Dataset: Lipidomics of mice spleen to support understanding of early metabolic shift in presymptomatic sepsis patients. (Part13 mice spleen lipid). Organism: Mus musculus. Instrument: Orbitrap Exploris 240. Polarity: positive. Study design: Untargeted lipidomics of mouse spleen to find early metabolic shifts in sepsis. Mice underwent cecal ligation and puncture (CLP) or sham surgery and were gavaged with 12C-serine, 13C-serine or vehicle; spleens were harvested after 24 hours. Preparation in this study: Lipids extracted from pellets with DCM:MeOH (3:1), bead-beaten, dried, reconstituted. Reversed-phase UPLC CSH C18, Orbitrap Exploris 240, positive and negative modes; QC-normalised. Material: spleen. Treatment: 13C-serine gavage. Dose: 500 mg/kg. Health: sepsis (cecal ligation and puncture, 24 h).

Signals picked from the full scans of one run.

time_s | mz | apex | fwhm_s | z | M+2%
403 | 703.575 | 2.5e8 | 6 | 1 | 14
404 | 725.557 | 6.8e6 | 6 | 1 | 15
409 | 806.569 | 1.0e8 | 14 | 1 | 20
409 | 828.551 | 4.9e6 | 8 | 1 | 18
413 | 706.538 | 2.2e7 | 9 | 1 | 12
421 | 738.647 | 7.4e6 | 9 | 1 | 11
422 | 832.585 | 1.8e7 | 8 | 1 | 17
423 | 836.544 | 1.3e7 | 8 | 1 | 20
425 | 792.590 | 6.0e6 | 9 | 1 | 14
426 | 858.601 | 4.6e6 | 8 | 1 | 18
429 | 772.292 | 7.7e6 | 8 | 1 | 55
431 | 744.260 | 2.2e8 | 7 | 1 | 54
433 | 760.200 | 4.0e6 | 7 | 1 | 54
434 | 536.165 | 1.6e7 | 7 | 1 | 33
436 | 627.535 | 4.5e6 | 7 | 1 | 13
437 | 904.591 | 3.5e7 | 7 | 1 | 17
437 | 887.564 | 7.7e6 | 7 | 1 | 15
438 | 858.600 | 5.6e6 | 9 | 1 | 18
439 | 202.078 | 5.9e6 | 9 | 1 | -
440 | 782.569 | 7.4e8 | 7 | 1 | 14
440 | 764.523 | 3.0e7 | 7 | 1 | 20
440 | 732.554 | 7.4e7 | 16 | 1 | 12
440 | 804.551 | 2.6e7 | 8 | 1 | 17
440 | 820.525 | 6.7e6 | 8 | 1 | 22
444 | 748.527 | 5.1e6 | 8 | 1 | 16
451 | 760.201 | 4.3e7 | 7 | 1 | 59
451 | 894.278 | 6.6e6 | 7 | 1 | 70
452 | 852.230 | 4.7e7 | 7 | 1 | 68
452 | 880.262 | 1.5e7 | 7 | 1 | 66
452 | 908.293 | 8.9e6 | 7 | 1 | 66
452 | 705.591 | 7.6e6 | 9 | 1 | 17
452 | 817.194 | 6.0e6 | 7 | 1 | 62
452 | 816.263 | 4.9e6 | 7 | 1 | -
453 | 790.538 | 2.0e7 | 9 | 1 | 16
453 | 836.199 | 5.2e6 | 7 | 1 | 67
454 | 808.585 | 1.5e8 | 9 | 1 | 15
454 | 830.567 | 5.1e6 | 9 | 1 | -
454 | 812.544 | 1.9e7 | 9 | 1 | 18
457 | 780.551 | 1.8e7 | 8 | 1 | -
457 | 202.078 | 5.1e6 | 13 | - | -
458 | 758.569 | 5.4e8 | 8 | 1 | 13
459 | 790.576 | 6.2e6 | 7 | 1 | 18
459 | 796.525 | 5.0e6 | 8 | 1 | -
459 | 776.232 | 5.6e7 | 8 | 1 | 60
459 | 741.195 | 3.4e7 | 7 | 1 | 57
459 | 804.264 | 1.4e7 | 8 | 1 | 64
459 | 669.155 | 6.2e6 | 8 | 1 | 52
459 | 838.559 | 4.1e6 | 8 | 1 | 18
460 | 818.279 | 5.2e6 | 8 | 1 | 57
470 | 700.234 | 7.1e7 | 8 | 1 | 51
471 | 788.544 | 5.8e6 | 8 | 1 | -
471 | 728.266 | 4.3e6 | 7 | - | -
473 | 784.585 | 1.0e8 | 9 | 1 | 15
473 | 834.601 | 1.8e7 | 8 | 1 | 16
473 | 852.229 | 3.9e6 | 7 | - | -
473 | 740.522 | 2.8e7 | 9 | 1 | 18
473 | 806.567 | 5.3e6 | 7 | 1 | -
476 | 720.554 | 1.4e7 | 9 | 1 | 12
481 | 792.591 | 9.0e6 | 10 | 1 | -
482 | 202.078 | 1.2e7 | 9 | - | -
482 | 980.333 | 4.2e7 | 8 | 1 | 79
482 | 955.300 | 1.9e7 | 9 | - | -
482 | 299.062 | 5.1e6 | 7 | 1 | -
483 | 924.270 | 1.1e9 | 8 | 1 | 79
483 | 889.231 | 6.8e6 | 6 | 1 | 84
483 | 925.173 | 6.2e6 | 8 | 1 | 56
483 | 744.175 | 5.2e6 | 9 | 1 | 36
483 | 815.214 | 5.0e6 | 8 | 1 | 51
483 | 359.029 | 4.5e6 | 8 | 1 | 18
484 | 925.393 | 6.6e6 | 8 | 1 | 47
484 | 355.070 | 6.3e6 | 8 | 1 | 19
484 | 952.301 | 4.1e7 | 10 | 1 | 76
484 | 850.251 | 1.6e7 | 8 | 1 | 61
484 | 966.317 | 1.4e7 | 9 | 1 | 78
484 | 956.299 | 9.8e6 | 10 | 1 | 17
484 | 945.199 | 8.5e6 | 8 | 1 | 79
484 | 743.174 | 6.6e6 | 8 | - | -
488 | 766.538 | 2.5e7 | 9 | 1 | 18
490 | 753.613 | 7.7e7 | 10 | 1 | -
490 | 908.293 | 1.7e7 | 10 | - | -
490 | 910.293 | 1.1e7 | 10 | 1 | -
490 | 856.228 | 6.4e6 | 9 | - | -
490 | 873.160 | 5.3e6 | 8 | 1 | 75
491 | 894.278 | 7.5e6 | 9 | 1 | 71
491 | 752.607 | 5.0e6 | 8 | - | -
491 | 852.230 | 3.6e7 | 8 | 1 | 64
491 | 880.262 | 2.0e7 | 8 | 1 | 67
491 | 909.295 | 1.4e7 | 10 | - | -
491 | 755.620 | 9.1e6 | 10 | - | -
491 | 857.185 | 6.0e6 | 8 | 1 | 68
491 | 817.192 | 5.2e6 | 8 | - | -
492 | 818.606 | 1.7e7 | 10 | 1 | 15
492 | 810.601 | 1.2e7 | 8 | 1 | 16
492 | 746.570 | 5.5e6 | 12 | 1 | -
493 | 716.523 | 7.2e6 | 9 | 1 | 16
495 | 784.585 | 3.0e7 | 13 | - | -
495 | 786.592 | 4.6e6 | 12 | 1 | -
495 | 766.575 | 2.0e7 | 9 | 1 | 13
497 | 776.232 | 7.3e6 | 8 | 1 | 64
498 | 748.528 | 3.3e7 | 8 | 1 | 13
508 | 796.585 | 4.7e6 | 10 | 1 | 16
509 | 742.538 | 4.4e6 | 10 | 1 | 15
512 | 774.543 | 7.3e6 | 12 | 1 | 15
521 | 768.590 | 2.7e7 | 11 | 1 | 13
522 | 954.154 | 4.6e6 | 9 | 1 | 84
530 | 772.585 | 3.8e6 | 11 | 1 | 12
531 | 794.606 | 5.2e7 | 13 | 1 | 15
537 | 1104.171 | 5.5e6 | 11 | - | -
539 | 724.528 | 6.0e7 | 10 | 1 | 12
539 | 1105.171 | 5.5e6 | 11 | 1 | -
540 | 810.601 | 3.4e7 | 11 | 1 | 15
542 | 731.606 | 1.3e7 | 11 | - | -
544 | 744.590 | 1.9e7 | 13 | 1 | 13
544 | 732.610 | 6.1e6 | 10 | - | -
544 | 927.251 | 4.5e6 | 9 | 1 | 42
544 | 834.601 | 4.7e7 | 11 | 1 | 21
548 | 202.078 | 5.3e6 | 11 | 1 | -
548 | 750.543 | 2.5e7 | 13 | 1 | -
549 | 734.569 | 7.6e8 | 9 | 1 | 12
549 | 1468.132 | 1.0e7 | 7 | 1 | 40
550 | 756.551 | 3.2e7 | 11 | 1 | 12
550 | 772.526 | 8.5e6 | 11 | 1 | -
551 | 837.617 | 3.8e6 | 19 | - | -
552 | 840.575 | 5.4e6 | 9 | 1 | 19
553 | 770.605 | 1.2e7 | 11 | 1 | 13
567 | 760.585 | 3.3e8 | 12 | 1 | 13
567 | 782.567 | 1.7e7 | 11 | 1 | 14
567 | 798.541 | 4.0e6 | 10 | 1 | 23
571 | 846.311 | 6.7e6 | 8 | 1 | 61
572 | 818.279 | 1.7e8 | 8 | 1 | 62
573 | 926.251 | 6.9e6 | 10 | 1 | 77
574 | 610.184 | 2.5e7 | 8 | 1 | 42
581 | 538.519 | 1.1e7 | 8 | 1 | 12
581 | 520.509 | 7.5e6 | 8 | 1 | 12
582 | 560.502 | 6.7e6 | 8 | 1 | 12
582 | 768.554 | 4.4e6 | 10 | 1 | 18
582 | 790.560 | 4.3e6 | 12 | 1 | -
585 | 810.601 | 2.4e8 | 10 | 1 | 15
585 | 792.554 | 3.6e7 | 9 | 1 | 19
585 | 832.583 | 1.1e7 | 8 | 1 | 16
588 | 786.601 | 6.6e7 | 12 | 1 | 14
591 | 834.220 | 1.8e7 | 8 | 1 | 65
591 | 922.218 | 1.1e7 | 9 | 1 | 71
592 | 894.187 | 6.7e7 | 9 | 1 | 74
592 | 836.616 | 1.6e7 | 11 | 1 | 16
592 | 936.234 | 6.3e6 | 9 | 1 | 73
592 | 950.249 | 4.3e6 | 9 | 1 | 77
610 | 786.601 | 8.7e7 | 11 | 1 | 14
610 | 984.237 | 1.6e7 | 9 | 1 | 87
611 | 1012.268 | 5.9e6 | 9 | 1 | 91
613 | 812.616 | 7.9e6 | 18 | 1 | 16
619 | 1044.204 | 1.3e7 | 10 | 1 | 97
624 | 774.253 | 4.1e7 | 9 | 1 | 61
625 | 855.149 | 4.0e6 | 9 | 1 | 79
626 | 862.251 | 1.1e7 | 10 | 1 | 66
626 | 876.267 | 4.3e6 | 9 | - | -
626 | 877.267 | 3.8e6 | 8 | 1 | 44
626 | 834.220 | 1.1e8 | 10 | 1 | 67
626 | 818.194 | 7.8e6 | 10 | 1 | 43
629 | 1027.321 | 2.2e7 | 12 | - | -
629 | 817.193 | 9.4e6 | 10 | - | -
629 | 839.217 | 7.8e6 | 9 | 1 | -
630 | 1054.352 | 2.3e7 | 12 | 1 | 83
630 | 1020.219 | 4.4e6 | 10 | 1 | 81
631 | 768.554 | 7.3e7 | 10 | 1 | 16
631 | 1026.320 | 2.4e7 | 12 | - | -
631 | 1028.320 | 2.1e7 | 12 | 1 | 33
631 | 1040.334 | 7.3e6 | 11 | 1 | 93
632 | 998.289 | 6.7e8 | 11 | 1 | 89
632 | 202.078 | 1.3e7 | 11 | 1 | -
632 | 1058.351 | 7.1e6 | 11 | - | -
632 | 1019.217 | 4.7e6 | 11 | - | -
634 | 764.574 | 9.0e6 | 10 | 1 | 17
634 | 736.543 | 1.7e8 | 10 | 1 | 14
634 | 663.454 | 5.8e7 | 10 | 1 | 13
634 | 680.480 | 4.5e7 | 9 | 1 | 11
634 | 701.410 | 9.0e6 | 11 | 1 | 19
634 | 750.558 | 6.2e6 | 10 | 1 | 23
634 | 1342.927 | 4.6e6 | 7 | 1 | 47
635 | 722.528 | 2.0e7 | 10 | 1 | 16
635 | 685.436 | 1.1e7 | 10 | 1 | 14
635 | 1398.989 | 9.2e6 | 9 | 1 | 48
635 | 748.585 | 4.6e6 | 10 | 1 | -
636 | 708.512 | 3.8e7 | 9 | 1 | 12
639 | 794.569 | 5.1e6 | 10 | 1 | -
643 | 984.237 | 1.1e7 | 10 | 1 | 88
655 | 720.590 | 1.5e7 | 14 | 1 | 11
655 | 834.220 | 8.5e6 | 10 | 1 | 65
658 | 744.554 | 8.6e6 | 11 | 1 | 15
659 | 812.616 | 6.1e6 | 13 | 1 | 16
662 | 752.559 | 8.2e6 | 12 | 1 | 14
664 | 776.559 | 6.7e6 | 11 | 1 | -
668 | 746.606 | 3.1e7 | 14 | 1 | 13
668 | 670.188 | 4.1e6 | 9 | 1 | 48
672 | 1044.204 | 5.7e6 | 27 | 1 | 92
686 | 834.220 | 3.3e7 | 11 | 1 | 70
708 | 1044.204 | 4.4e6 | 17 | 1 | 95
718 | 752.559 | 1.4e7 | 12 | 1 | 13
718 | 838.632 | 4.3e6 | 14 | 1 | 17
727 | 984.237 | 9.3e6 | 12 | 1 | 85
